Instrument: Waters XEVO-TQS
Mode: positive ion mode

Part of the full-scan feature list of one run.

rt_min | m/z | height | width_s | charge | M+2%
3.17 | 135.831 | 2.5e7 | 6 | - | -
3.17 | 136.087 | 2.4e7 | 7 | - | -
3.17 | 135.703 | 2.4e7 | 7 | - | -
3.17 | 268.898 | 2.4e7 | 6 | - | -
3.17 | 135.767 | 2.3e7 | 7 | - | -
3.17 | 135.575 | 2.3e7 | 7 | - | -
3.17 | 269.026 | 2.1e7 | 8 | - | -
3.17 | 269.090 | 2.1e7 | 7 | - | -
3.17 | 268.706 | 2.1e7 | 7 | - | -
3.17 | 135.511 | 2.1e7 | 7 | - | -
3.17 | 136.215 | 2.0e7 | 6 | - | -
3.17 | 136.279 | 1.6e7 | 6 | - | -
3.17 | 135.447 | 1.6e7 | 8 | - | -
3.17 | 135.383 | 1.3e7 | 4 | - | -
3.17 | 269.282 | 1.1e7 | 6 | - | -
3.17 | 136.343 | 1.1e7 | 5 | - | -
3.17 | 269.346 | 9.6e6 | 7 | - | -
3.17 | 136.407 | 5.7e6 | 5 | - | -
3.17 | 172.954 | 4.5e6 | 45 | - | -
3.17 | 269.922 | 4.2e6 | 5 | - | -
3.19 | 268.962 | 2.2e7 | 8 | - | -
3.19 | 269.154 | 2.0e7 | 7 | - | -
3.21 | 127.766 | 4.7e6 | 135 | - | -
3.28 | 142.871 | 5.1e6 | 27 | - | -
3.28 | 199.516 | 5.0e6 | 50 | - | -
3.28 | 172.826 | 5.0e6 | 49 | - | -
3.36 | 96.468 | 4.9e6 | 72 | - | -
3.36 | 127.830 | 4.6e6 | 77 | - | -
3.36 | 200.220 | 4.0e6 | 8 | - | -
3.38 | 144.856 | 4.2e6 | 41 | - | -
3.39 | 173.082 | 4.6e6 | 65 | - | -
3.41 | 128.150 | 4.7e6 | 98 | - | -
3.41 | 162.393 | 4.0e6 | 19 | - | -
3.43 | 163.353 | 4.0e6 | 29 | - | -
3.46 | 173.338 | 4.0e6 | 10 | - | -
3.48 | 121.302 | 5.2e6 | 22 | - | -
3.48 | 219.038 | 4.1e6 | 39 | - | -
3.51 | 176.474 | 4.1e6 | 83 | - | -
3.53 | 95.380 | 4.4e6 | 20 | - | -
3.56 | 172.698 | 5.1e6 | 22 | - | -
3.59 | 98.132 | 5.1e6 | 20 | - | -
3.61 | 218.782 | 4.3e6 | 9 | - | -
3.63 | 87.827 | 4.2e6 | 11 | - | -
3.63 | 173.146 | 4.1e6 | 42 | - | -
3.64 | 119.318 | 4.3e6 | 50 | - | -
3.64 | 127.638 | 4.2e6 | 24 | - | -
3.66 | 128.214 | 4.3e6 | 50 | - | -
3.68 | 300.644 | 4.6e6 | 102 | - | -
3.71 | 121.366 | 4.6e6 | 4 | - | -
3.74 | 161.561 | 4.8e6 | 185 | - | -
3.74 | 162.393 | 4.5e6 | 55 | - | -
3.76 | 161.497 | 4.6e6 | 22 | - | -
3.78 | 140.375 | 4.1e6 | 36 | - | -
3.81 | 141.527 | 5.6e6 | 42 | - | -
3.84 | 160.409 | 4.4e6 | 30 | - | -
3.86 | 173.338 | 4.1e6 | 21 | - | -
3.91 | 117.845 | 4.3e6 | 74 | - | -
3.91 | 300.452 | 4.2e6 | 23 | - | -
3.93 | 180.378 | 5.0e6 | 18 | - | -
3.93 | 123.734 | 4.0e6 | 24 | - | -
3.96 | 161.625 | 4.8e6 | 324 | - | -
3.98 | 100.180 | 4.3e6 | 12 | - | -
4.01 | 160.409 | 4.4e6 | 5 | - | -
4.03 | 127.894 | 4.3e6 | 164 | - | -
4.04 | 142.615 | 4.5e6 | 100 | - | -
4.06 | 118.101 | 4.2e6 | 58 | - | -
4.09 | 121.302 | 4.5e6 | 65 | - | -
4.09 | 142.999 | 4.2e6 | 123 | - | -
4.14 | 117.717 | 4.4e6 | 40 | - | -
4.16 | 193.243 | 4.8e6 | 75 | - | -
4.19 | 74.258 | 5.2e6 | 98 | - | -
4.19 | 142.871 | 4.8e6 | 172 | - | -
4.21 | 98.068 | 4.3e6 | 58 | - | -
4.23 | 163.417 | 4.8e6 | 103 | - | -
4.23 | 164.377 | 4.7e6 | 79 | - | -
4.23 | 117.781 | 4.0e6 | 94 | - | -
4.24 | 117.909 | 4.9e6 | 166 | - | -
4.26 | 144.600 | 4.4e6 | 24 | - | -
4.31 | 127.702 | 4.3e6 | 80 | - | -
4.31 | 97.876 | 4.3e6 | 101 | - | -
4.31 | 177.306 | 4.2e6 | 18 | - | -
4.31 | 142.807 | 4.2e6 | 8 | - | -
4.31 | 127.830 | 4.1e6 | 32 | - | -
4.31 | 148.376 | 4.0e6 | 107 | - | -
4.36 | 282.915 | 4.5e6 | 62 | - | -
4.36 | 200.220 | 4.0e6 | 64 | - | -
4.38 | 61.201 | 4.2e6 | 110 | - | -
4.38 | 123.990 | 4.0e6 | 21 | - | -
4.39 | 143.896 | 4.1e6 | 6 | - | -
4.41 | 128.214 | 4.0e6 | 23 | - | -
4.44 | 128.022 | 4.7e6 | 261 | - | -
4.46 | 60.817 | 5.9e6 | 31 | - | -
4.48 | 199.516 | 4.5e6 | 27 | - | -
4.53 | 116.373 | 5.0e6 | 21 | - | -
4.54 | 98.132 | 4.3e6 | 13 | - | -
4.54 | 142.231 | 4.3e6 | 11 | - | -
4.61 | 198.748 | 4.8e6 | 12 | - | -
4.63 | 161.433 | 4.1e6 | 28 | - | -
4.65 | 300.516 | 5.7e6 | 15 | - | -
4.66 | 192.603 | 5.0e6 | 148 | - | -
4.68 | 117.461 | 4.3e6 | 38 | - | -
4.71 | 127.638 | 4.6e6 | 29 | - | -
4.71 | 180.378 | 4.1e6 | 137 | - | -
4.76 | 117.845 | 5.5e6 | 153 | - | -
4.76 | 124.118 | 4.7e6 | 17 | - | -
4.76 | 142.679 | 4.6e6 | 118 | - | -
4.76 | 199.516 | 4.1e6 | 14 | - | -
4.76 | 123.990 | 4.0e6 | 11 | - | -
4.78 | 142.935 | 4.7e6 | 57 | - | -
4.78 | 176.474 | 4.1e6 | 8 | - | -
4.80 | 127.702 | 4.2e6 | 45 | - | -
4.83 | 163.289 | 4.6e6 | 23 | - | -
4.83 | 159.257 | 4.4e6 | 11 | - | -
4.83 | 149.912 | 4.0e6 | 26 | - | -
4.86 | 127.894 | 4.4e6 | 31 | - | -
4.88 | 142.743 | 5.2e6 | 50 | - | -
4.88 | 140.375 | 4.0e6 | 31 | - | -
4.88 | 123.926 | 4.0e6 | 39 | - | -
4.90 | 199.452 | 4.4e6 | 108 | - | -
4.91 | 128.150 | 5.0e6 | 48 | - | -
4.91 | 123.670 | 4.5e6 | 52 | - | -
4.91 | 127.958 | 4.1e6 | 30 | - | -
4.95 | 110.549 | 4.8e6 | 167 | - | -
4.95 | 121.430 | 4.6e6 | 161 | - | -
4.95 | 96.276 | 4.5e6 | 50 | - | -
4.95 | 95.380 | 4.0e6 | 11 | - | -
4.98 | 144.728 | 4.2e6 | 45 | - | -
4.98 | 149.528 | 4.2e6 | 12 | - | -
5.00 | 176.474 | 4.6e6 | 8 | - | -
5.00 | 142.231 | 4.1e6 | 32 | - | -
5.00 | 282.531 | 4.0e6 | 17 | - | -
5.05 | 145.048 | 5.0e6 | 92 | - | -
5.05 | 301.156 | 4.8e6 | 112 | - | -
5.05 | 128.086 | 4.2e6 | 59 | - | -
5.05 | 218.974 | 4.2e6 | 13 | - | -
5.08 | 119.318 | 4.7e6 | 63 | - | -
5.08 | 98.004 | 4.1e6 | 126 | - | -
5.10 | 282.851 | 5.1e6 | 50 | - | -
5.11 | 96.468 | 4.8e6 | 27 | - | -
5.11 | 161.305 | 4.7e6 | 253 | - | -
5.11 | 97.236 | 4.7e6 | 114 | - | -
5.11 | 111.317 | 4.6e6 | 21 | - | -
5.11 | 282.787 | 4.3e6 | 106 | - | -
5.11 | 141.399 | 4.2e6 | 28 | - | -
5.11 | 199.516 | 4.0e6 | 27 | - | -
5.13 | 144.984 | 4.5e6 | 75 | - | -
5.13 | 282.915 | 4.0e6 | 24 | - | -
5.18 | 163.289 | 5.0e6 | 37 | - | -
5.18 | 183.451 | 4.0e6 | 25 | - | -
5.20 | 123.862 | 4.1e6 | 11 | - | -
5.23 | 143.127 | 4.0e6 | 34 | - | -
5.28 | 123.734 | 4.0e6 | 12 | - | -
5.28 | 127.830 | 4.0e6 | 75 | - | -
5.30 | 282.979 | 4.9e6 | 32 | - | -
5.30 | 218.782 | 4.1e6 | 9 | - | -
5.31 | 157.337 | 4.9e6 | 82 | - | -
5.31 | 163.417 | 4.1e6 | 29 | - | -
5.35 | 166.041 | 6.9e6 | 9 | - | -
5.35 | 166.169 | 6.1e6 | 6 | - | -
5.35 | 165.849 | 5.8e6 | 9 | - | -
5.35 | 165.465 | 5.1e6 | 7 | - | -
5.35 | 166.233 | 4.3e6 | 9 | - | -
5.35 | 133.847 | 4.1e6 | 15 | - | -
5.36 | 165.913 | 7.9e6 | 6 | - | -
5.36 | 165.785 | 6.9e6 | 10 | - | -
5.36 | 165.977 | 6.6e6 | 7 | - | -
5.36 | 165.657 | 6.5e6 | 8 | - | -
5.36 | 165.721 | 6.4e6 | 7 | - | -
5.36 | 166.105 | 5.9e6 | 7 | - | -
5.36 | 165.593 | 5.4e6 | 8 | - | -
5.36 | 163.481 | 4.8e6 | 308 | - | -
5.38 | 165.529 | 4.8e6 | 10 | - | -
5.38 | 142.807 | 4.2e6 | 176 | - | -
5.40 | 122.326 | 5.4e6 | 51 | - | -
5.40 | 177.306 | 5.2e6 | 8 | - | -
5.41 | 127.894 | 4.3e6 | 39 | - | -
5.41 | 142.999 | 4.2e6 | 37 | - | -
5.43 | 96.468 | 5.2e6 | 9 | - | -
5.43 | 115.861 | 4.9e6 | 22 | - | -
5.43 | 144.792 | 4.2e6 | 124 | - | -
5.46 | 162.073 | 5.9e6 | 51 | - | -
5.48 | 301.220 | 4.3e6 | 41 | - | -
5.50 | 149.784 | 4.0e6 | 13 | - | -
5.51 | 58.449 | 4.5e6 | 7 | - | -
5.51 | 98.132 | 4.3e6 | 9 | - | -
5.56 | 163.417 | 5.2e6 | 24 | - | -
5.58 | 117.973 | 6.3e6 | 59 | - | -
5.58 | 123.798 | 4.4e6 | 86 | - | -
5.60 | 140.375 | 4.7e6 | 26 | - | -
5.60 | 98.324 | 4.3e6 | 26 | - | -
5.60 | 117.461 | 4.2e6 | 28 | - | -
5.61 | 282.851 | 5.3e6 | 27 | - | -
5.61 | 162.393 | 4.3e6 | 78 | - | -
5.61 | 117.717 | 4.1e6 | 18 | - | -
5.65 | 161.433 | 4.0e6 | 80 | - | -
5.66 | 184.283 | 4.6e6 | 62 | - | -
5.68 | 123.670 | 4.0e6 | 55 | - | -
5.70 | 97.940 | 4.3e6 | 74 | - | -
5.71 | 193.243 | 5.8e6 | 92 | - | -
5.71 | 181.211 | 5.4e6 | 113 | - | -
5.73 | 97.876 | 4.2e6 | 15 | - | -
5.73 | 149.848 | 4.1e6 | 25 | - | -
5.73 | 97.236 | 4.1e6 | 126 | - | -
5.75 | 97.748 | 4.5e6 | 96 | - | -
5.75 | 127.766 | 4.2e6 | 8 | - | -
5.78 | 98.196 | 4.2e6 | 5 | - | -
5.78 | 118.165 | 4.0e6 | 13 | - | -
5.80 | 143.063 | 4.7e6 | 143 | - | -
5.80 | 282.915 | 4.5e6 | 35 | - | -
5.86 | 127.702 | 4.8e6 | 32 | - | -
5.86 | 142.615 | 4.4e6 | 57 | - | -
5.88 | 144.664 | 4.3e6 | 36 | - | -
5.90 | 117.781 | 4.4e6 | 194 | - | -
5.90 | 149.784 | 4.0e6 | 8 | - | -
5.95 | 123.926 | 4.3e6 | 78 | - | -
5.97 | 61.201 | 4.3e6 | 32 | - | -
5.98 | 163.353 | 5.0e6 | 11 | - | -
6.00 | 133.847 | 4.5e6 | 13 | - | -
6.02 | 226.910 | 4.2e6 | 27 | - | -
6.07 | 160.409 | 4.7e6 | 15 | - | -
6.07 | 283.043 | 4.4e6 | 33 | - | -
6.07 | 282.979 | 4.0e6 | 28 | - | -
6.08 | 301.156 | 4.7e6 | 44 | - | -
6.15 | 122.326 | 4.2e6 | 24 | - | -
6.18 | 300.516 | 5.0e6 | 58 | - | -
6.22 | 162.201 | 5.1e6 | 189 | - | -
6.22 | 198.684 | 4.7e6 | 16 | - | -
6.22 | 282.851 | 4.5e6 | 21 | - | -
6.25 | 142.999 | 4.6e6 | 76 | - | -
6.25 | 144.664 | 4.0e6 | 25 | - | -
6.27 | 61.073 | 5.6e6 | 320 | - | -
6.27 | 118.037 | 5.1e6 | 248 | - | -
6.27 | 219.038 | 4.8e6 | 16 | - | -
6.28 | 282.915 | 4.5e6 | 22 | - | -
6.28 | 119.318 | 4.1e6 | 11 | - | -
6.30 | 123.990 | 5.3e6 | 42 | - | -
6.30 | 97.876 | 4.2e6 | 31 | - | -
6.32 | 227.038 | 4.5e6 | 6 | - | -
6.32 | 61.201 | 4.3e6 | 11 | - | -
6.32 | 163.289 | 4.1e6 | 26 | - | -
6.32 | 199.004 | 4.0e6 | 31 | - | -
6.33 | 96.468 | 6.2e6 | 110 | - | -
6.35 | 111.317 | 4.3e6 | 22 | - | -
6.37 | 144.728 | 4.5e6 | 37 | - | -
6.37 | 165.273 | 4.4e6 | 18 | - | -
6.38 | 115.989 | 4.2e6 | 38 | - | -
6.38 | 98.004 | 4.0e6 | 65 | - | -
6.40 | 121.302 | 4.8e6 | 82 | - | -
6.40 | 143.127 | 4.3e6 | 32 | - | -
6.40 | 117.653 | 4.0e6 | 24 | - | -
6.42 | 123.734 | 4.1e6 | 20 | - | -
6.43 | 122.326 | 4.6e6 | 116 | - | -
6.43 | 184.283 | 4.2e6 | 32 | - | -
6.45 | 108.949 | 5.2e6 | 11 | - | -
6.47 | 109.013 | 4.7e6 | 12 | - | -
6.47 | 109.077 | 4.5e6 | 12 | - | -
6.47 | 108.821 | 4.5e6 | 11 | - | -
6.48 | 117.909 | 5.8e6 | 36 | - | -
6.48 | 141.399 | 4.5e6 | 81 | - | -
6.50 | 108.757 | 5.0e6 | 10 | - | -
6.50 | 164.185 | 5.0e6 | 186 | - | -
6.50 | 109.141 | 4.8e6 | 14 | - | -
6.50 | 97.940 | 4.8e6 | 79 | - | -
6.50 | 108.885 | 4.5e6 | 8 | - | -
6.50 | 123.798 | 4.0e6 | 69 | - | -
6.52 | 144.792 | 4.8e6 | 70 | - | -
6.52 | 128.150 | 4.2e6 | 72 | - | -
6.52 | 109.205 | 4.1e6 | 9 | - | -
6.53 | 176.474 | 4.5e6 | 62 | - | -
6.53 | 144.600 | 4.1e6 | 25 | - | -
6.55 | 144.920 | 4.7e6 | 54 | - | -
6.55 | 96.276 | 4.5e6 | 99 | - | -
6.55 | 128.086 | 4.3e6 | 124 | - | -
6.65 | 142.231 | 4.7e6 | 96 | - | -
6.65 | 163.289 | 4.2e6 | 15 | - | -
6.67 | 140.887 | 4.1e6 | 8 | - | -
6.70 | 199.516 | 4.6e6 | 74 | - | -
6.70 | 127.894 | 4.4e6 | 8 | - | -
6.70 | 123.734 | 4.3e6 | 8 | - | -
6.73 | 115.861 | 4.0e6 | 18 | - | -
6.78 | 164.185 | 4.6e6 | 121 | - | -
6.82 | 145.176 | 4.2e6 | 31 | - | -
6.83 | 301.220 | 4.3e6 | 17 | - | -
6.87 | 157.337 | 5.1e6 | 115 | - | -
6.88 | 301.028 | 5.4e6 | 309 | - | -
6.90 | 119.318 | 6.1e6 | 6 | - | -
6.90 | 60.625 | 4.8e6 | 113 | - | -
6.90 | 183.387 | 4.3e6 | 13 | - | -
6.93 | 98.068 | 4.2e6 | 51 | - | -
6.95 | 59.345 | 4.2e6 | 40 | - | -
6.95 | 98.004 | 4.0e6 | 17 | - | -
6.97 | 184.283 | 5.5e6 | 79 | - | -
7.00 | 163.289 | 4.6e6 | 79 | - | -
7.03 | 282.595 | 4.2e6 | 40 | - | -
7.03 | 115.989 | 4.0e6 | 19 | - | -
7.05 | 60.561 | 4.8e6 | 31 | - | -
7.07 | 101.908 | 4.1e6 | 7 | - | -
7.07 | 163.353 | 4.1e6 | 44 | - | -
7.07 | 142.679 | 4.0e6 | 92 | - | -
7.08 | 161.369 | 4.7e6 | 81 | - | -
7.10 | 282.787 | 4.4e6 | 47 | - | -
7.10 | 199.452 | 4.1e6 | 35 | - | -
7.13 | 193.243 | 4.6e6 | 160 | - | -
7.17 | 301.220 | 5.5e6 | 27 | - | -
7.18 | 148.376 | 4.4e6 | 52 | - | -
7.22 | 145.048 | 4.4e6 | 30 | - | -
7.22 | 160.409 | 4.3e6 | 58 | - | -
7.22 | 283.043 | 4.2e6 | 8 | - | -
7.24 | 161.753 | 5.2e6 | 144 | - | -
7.25 | 161.433 | 5.0e6 | 84 | - | -
7.25 | 98.004 | 4.1e6 | 18 | - | -
7.27 | 97.812 | 4.4e6 | 33 | - | -
7.27 | 123.542 | 4.3e6 | 19 | - | -
7.32 | 117.653 | 4.1e6 | 86 | - | -
7.37 | 183.451 | 4.6e6 | 37 | - | -
7.39 | 162.393 | 4.8e6 | 119 | - | -
7.40 | 165.209 | 5.8e6 | 106 | - | -
7.40 | 96.276 | 4.2e6 | 8 | - | -
7.42 | 144.920 | 4.1e6 | 23 | - | -
7.45 | 144.664 | 4.9e6 | 58 | - | -
7.45 | 142.999 | 4.2e6 | 21 | - | -
7.49 | 127.830 | 4.6e6 | 110 | - | -
7.52 | 60.753 | 5.8e6 | 107 | - | -
7.55 | 180.378 | 4.1e6 | 30 | - | -
7.57 | 141.399 | 4.2e6 | 31 | - | -
7.60 | 123.926 | 4.4e6 | 40 | - | -
7.60 | 123.798 | 4.1e6 | 45 | - | -
7.62 | 96.276 | 4.0e6 | 11 | - | -
7.64 | 218.846 | 4.4e6 | 12 | - | -
7.64 | 143.127 | 4.1e6 | 97 | - | -
7.65 | 123.606 | 4.1e6 | 41 | - | -
7.67 | 199.452 | 5.0e6 | 85 | - | -
7.67 | 177.306 | 4.4e6 | 128 | - | -
7.67 | 282.851 | 4.1e6 | 61 | - | -
7.69 | 226.654 | 4.3e6 | 10 | - | -
7.70 | 218.782 | 4.1e6 | 6 | - | -
7.74 | 282.979 | 4.3e6 | 60 | - | -
7.74 | 283.171 | 4.0e6 | 5 | - | -
7.75 | 61.073 | 5.0e6 | 70 | - | -
7.77 | 161.561 | 4.6e6 | 203 | - | -
7.79 | 141.463 | 5.1e6 | 108 | - | -
7.79 | 149.656 | 4.7e6 | 33 | - | -
7.79 | 142.679 | 4.4e6 | 50 | - | -
7.80 | 145.048 | 4.9e6 | 28 | - | -
7.80 | 115.797 | 4.2e6 | 32 | - | -
7.80 | 117.589 | 4.1e6 | 8 | - | -
7.82 | 282.467 | 4.0e6 | 4 | - | -
7.84 | 142.935 | 5.3e6 | 134 | - | -
7.84 | 142.551 | 4.3e6 | 77 | - | -
7.85 | 282.787 | 4.2e6 | 69 | - | -
7.87 | 227.038 | 4.1e6 | 21 | - | -
7.90 | 218.782 | 4.3e6 | 10 | - | -
7.90 | 282.595 | 4.2e6 | 12 | - | -
7.92 | 180.378 | 5.2e6 | 58 | - | -
7.92 | 104.020 | 4.1e6 | 7 | - | -
7.94 | 144.984 | 4.3e6 | 71 | - | -
7.94 | 282.979 | 4.2e6 | 9 | - | -
7.94 | 191.323 | 4.1e6 | 23 | - | -
7.94 | 98.132 | 4.1e6 | 27 | - | -
7.95 | 127.894 | 4.3e6 | 22 | - | -
7.99 | 74.258 | 5.6e6 | 318 | - | -
8.00 | 162.201 | 5.2e6 | 28 | - | -
8.04 | 164.249 | 4.2e6 | 41 | - | -
8.05 | 118.101 | 5.1e6 | 304 | - | -
8.14 | 159.257 | 4.0e6 | 31 | - | -
8.17 | 111.253 | 5.4e6 | 136 | - | -
8.17 | 123.606 | 4.2e6 | 5 | - | -
8.19 | 282.595 | 4.8e6 | 36 | - | -
8.19 | 176.474 | 4.4e6 | 125 | - | -
8.20 | 164.377 | 4.7e6 | 33 | - | -
8.20 | 133.975 | 4.0e6 | 7 | - | -
8.22 | 227.038 | 4.5e6 | 11 | - | -
8.22 | 121.430 | 4.4e6 | 46 | - | -
8.22 | 192.539 | 4.2e6 | 76 | - | -
8.22 | 130.070 | 4.2e6 | 10 | - | -
8.24 | 97.940 | 4.4e6 | 43 | - | -
8.25 | 144.536 | 4.3e6 | 20 | - | -
8.27 | 98.004 | 4.1e6 | 68 | - | -
8.29 | 123.862 | 4.5e6 | 41 | - | -
8.32 | 98.068 | 4.6e6 | 44 | - | -
8.37 | 282.723 | 4.3e6 | 48 | - | -
8.39 | 127.958 | 4.6e6 | 230 | - | -
8.39 | 282.851 | 4.6e6 | 43 | - | -
8.40 | 191.323 | 4.4e6 | 7 | - | -
8.42 | 282.979 | 4.5e6 | 28 | - | -
8.42 | 198.748 | 4.1e6 | 6 | - | -
8.47 | 60.625 | 4.0e6 | 10 | - | -
8.49 | 133.975 | 4.4e6 | 12 | - | -
8.50 | 142.935 | 4.8e6 | 83 | - | -
8.54 | 149.912 | 4.2e6 | 28 | - | -
8.56 | 142.999 | 4.4e6 | 85 | - | -
8.62 | 110.485 | 4.3e6 | 43 | - | -
8.66 | 97.684 | 4.2e6 | 38 | - | -
8.67 | 119.318 | 4.8e6 | 34 | - | -
8.67 | 191.323 | 4.0e6 | 15 | - | -
8.71 | 117.973 | 5.0e6 | 52 | - | -
8.79 | 159.257 | 5.1e6 | 40 | - | -
8.81 | 144.664 | 4.8e6 | 51 | - | -
8.84 | 97.940 | 4.0e6 | 29 | - | -
8.86 | 160.409 | 4.4e6 | 13 | - | -
